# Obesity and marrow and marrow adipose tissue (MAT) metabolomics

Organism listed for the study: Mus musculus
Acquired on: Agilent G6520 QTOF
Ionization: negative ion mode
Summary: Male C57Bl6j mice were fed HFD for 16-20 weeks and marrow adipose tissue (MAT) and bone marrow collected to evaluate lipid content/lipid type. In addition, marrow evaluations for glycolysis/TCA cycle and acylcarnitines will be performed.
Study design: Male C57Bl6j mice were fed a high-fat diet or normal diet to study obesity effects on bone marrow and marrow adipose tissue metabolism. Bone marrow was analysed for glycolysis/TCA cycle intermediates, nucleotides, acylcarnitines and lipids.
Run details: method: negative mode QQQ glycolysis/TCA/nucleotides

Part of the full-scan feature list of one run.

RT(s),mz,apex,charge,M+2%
388,327.021,2.0e3,-,-
441,128.036,1.8e3,-,-
474,292.894,2.2e3,-,-
475,256.240,2.1e3,-,-
580,327.022,3.4e3,-,-
581,250.985,1.9e3,-,-
587,326.025,1.9e3,-,-
588,250.986,1.7e3,-,-
615,389.124,1.7e3,-,-
621,276.053,2.3e3,1,-
623,288.071,1.9e3,-,-
630,331.109,2.1e3,-,-
633,268.905,1.9e3,-,-
634,389.121,1.6e3,-,-
637,250.985,2.1e3,-,-
640,331.105,2.2e3,-,-
651,274.055,5.5e3,-,-
660,316.067,2.5e3,-,-
665,317.097,1.8e3,-,-
672,389.125,1.9e3,-,-
677,329.097,2.0e3,-,-
677,529.293,1.8e3,-,-
677,341.037,1.8e3,-,-
679,325.023,8.6e3,-,-
680,503.278,1.7e3,-,-
690,345.094,5.7e3,1,46
697,284.271,1.7e3,-,-
700,250.985,2.5e3,-,-
704,331.107,2.5e3,-,-
710,304.066,1.8e3,-,-
714,327.021,4.1e3,-,-
714,311.911,1.7e3,-,-
717,388.137,2.8e3,-,-
721,250.984,2.5e3,-,-
723,317.097,1.7e3,-,-
724,341.037,1.7e3,-,-
727,304.068,1.7e3,-,-
728,529.295,1.9e3,-,-
736,389.125,1.7e3,-,-
742,339.038,3.6e3,-,-
751,529.297,1.7e3,-,-
753,288.072,1.9e3,-,-
758,488.279,1.8e3,-,-
762,341.035,1.6e3,-,-
767,250.986,1.8e3,-,-
775,326.026,2.0e3,-,-
777,472.252,2.1e3,-,-
778,488.280,1.9e3,-,-
780,513.299,1.7e3,-,-
786,488.275,1.9e3,-,-
794,276.053,1.8e3,-,-
800,720.068,1.9e3,1,39
801,540.058,2.2e4,1,5
812,488.285,1.9e3,-,-
815,248.048,1.7e3,-,-
830,488.285,1.9e3,-,-
832,174.957,4.4e3,-,-
832,212.932,1.7e3,-,-
835,488.280,2.1e3,-,-
835,331.106,1.8e3,-,-
841,249.978,4.4e3,-,-
877,248.976,1.3e5,-,-
878,326.026,1.8e3,-,-
879,330.924,2.0e3,-,-
882,316.067,1.9e3,-,-
890,290.910,2.1e3,-,-
891,317.097,1.7e3,-,-
892,486.257,2.0e3,-,-
894,331.107,1.8e3,-,-
897,330.926,2.1e3,-,-
904,330.925,2.2e3,-,-
905,256.240,1.6e3,-,-
909,289.913,2.2e3,-,-
913,197.810,6.3e3,-,-
913,347.092,2.3e3,-,-
914,329.096,1.7e3,-,-
915,160.844,5.2e3,-,-
915,250.984,2.1e3,-,-
916,330.924,2.0e3,-,-
918,472.254,2.3e3,-,-
925,162.841,5.3e3,-,-
925,212.933,1.6e3,-,-
926,389.127,1.8e3,-,-
931,250.982,1.9e3,-,-
933,517.283,2.0e3,-,-
939,388.136,2.1e3,-,-
939,330.925,2.1e3,-,-
946,195.813,4.7e3,-,-
950,199.807,2.9e3,-,-
950,326.025,1.7e3,-,-
951,250.984,2.1e3,-,-
954,164.838,2.0e3,-,-
956,268.905,2.7e3,-,-
960,309.105,5.7e3,1,-
961,257.821,2.5e3,-,-
961,330.932,1.7e3,-,-
964,529.295,2.8e3,-,-
968,517.284,1.9e3,-,-
970,250.982,1.8e3,-,-
971,531.299,1.8e3,-,-
971,530.316,1.8e3,-,-
975,490.283,1.7e3,-,-
982,250.985,1.8e3,-,-
983,238.982,2.0e3,-,-
985,316.066,1.7e3,-,-
987,288.913,1.2e4,-,-
996,502.265,1.8e3,-,-
1000,515.288,3.0e3,-,-
1002,517.285,2.2e3,-,-
1002,315.046,2.1e3,-,-
1003,530.321,2.1e3,-,-
1006,504.294,1.9e3,-,-
1008,188.984,3.6e3,-,-
1009,329.092,2.1e3,-,-
1010,329.034,5.2e3,-,-
1010,250.983,2.0e3,-,-
1011,291.092,3.2e3,-,-
1012,287.915,4.2e3,-,-
1012,335.907,1.7e3,-,-
1013,225.072,1.9e3,-,-
1017,329.095,1.6e3,-,-
1019,211.058,2.8e3,-,-
1019,205.074,1.8e3,-,-
1020,488.285,3.3e3,-,-
1021,187.099,2.5e3,-,-
1024,388.137,2.5e3,-,-
1026,366.891,3.2e3,-,-
1028,473.271,1.7e3,-,-
1031,117.021,1.8e3,-,-
1032,74.026,3.6e3,-,-
1032,194.999,2.2e3,-,-
1033,137.030,8.2e4,-,-
1033,133.016,1.8e4,1,-
1033,115.006,5.2e3,-,-
1033,241.004,4.1e3,-,-
1033,136.026,2.4e3,-,-
1033,318.983,2.1e3,-,-
1034,119.019,2.2e4,-,-
1040,502.267,1.8e3,-,-
1044,138.976,2.7e3,-,-
1045,138.979,2.6e3,-,-
1046,784.157,1.4e4,1,10
1046,664.123,2.3e3,-,-
1047,255.826,3.0e3,-,-
1049,250.985,1.8e3,-,-
1050,257.823,3.2e3,-,-
1050,504.298,2.0e3,-,-
1053,330.926,2.6e3,-,-
1053,331.108,1.9e3,-,-
1056,337.904,1.7e3,-,-
1057,311.911,1.9e3,-,-
1058,257.929,2.1e3,-,-
1058,346.880,2.0e3,-,-
1061,229.016,3.3e3,-,-
1065,171.009,5.9e3,-,-
1067,211.934,1.7e3,-,-
1068,259.025,5.3e3,-,-
1069,265.046,2.2e4,-,-
1070,194.910,3.7e3,-,-
1070,363.014,1.9e3,-,-
1070,343.025,1.8e3,-,-
1070,421.003,1.7e3,-,-
1071,252.918,4.1e3,-,-
1071,96.969,2.4e3,-,-
1072,289.036,7.0e3,-,-
1072,366.927,4.4e3,-,-
1073,198.958,2.8e3,-,-
1076,366.915,3.4e3,-,-
1078,270.941,3.9e3,-,-
1079,288.937,1.2e4,-,-
1081,297.826,2.3e3,1,69
1082,473.274,1.7e3,-,-
1084,504.293,1.7e3,-,-
1090,219.848,1.8e3,-,-
1090,331.108,1.8e3,-,-
1093,388.137,2.2e3,-,-
1098,325.023,6.7e3,-,-
1099,361.079,4.2e4,-,-
1099,360.078,5.7e3,-,-
1099,439.056,2.4e3,-,-
1100,346.061,1.1e4,-,-
1100,121.032,3.8e3,1,-
1100,165.021,3.7e3,-,-
1100,347.084,2.4e3,-,-
1106,671.339,1.8e3,-,-
1111,258.838,2.5e3,-,-
1111,336.817,2.2e3,-,-
1112,255.830,3.3e3,-,-
1112,257.829,3.1e3,-,-
1112,258.839,2.4e3,-,-
1112,178.860,1.9e3,-,-
1112,338.818,1.7e3,-,-
1113,180.861,2.4e3,-,-
1113,256.838,1.8e3,-,-
1116,289.914,2.2e3,-,-
1119,339.037,2.6e3,-,-
1120,517.287,1.8e3,-,-
1120,250.984,1.8e3,-,-
1123,635.362,2.2e3,-,-
1125,314.909,2.2e3,-,-
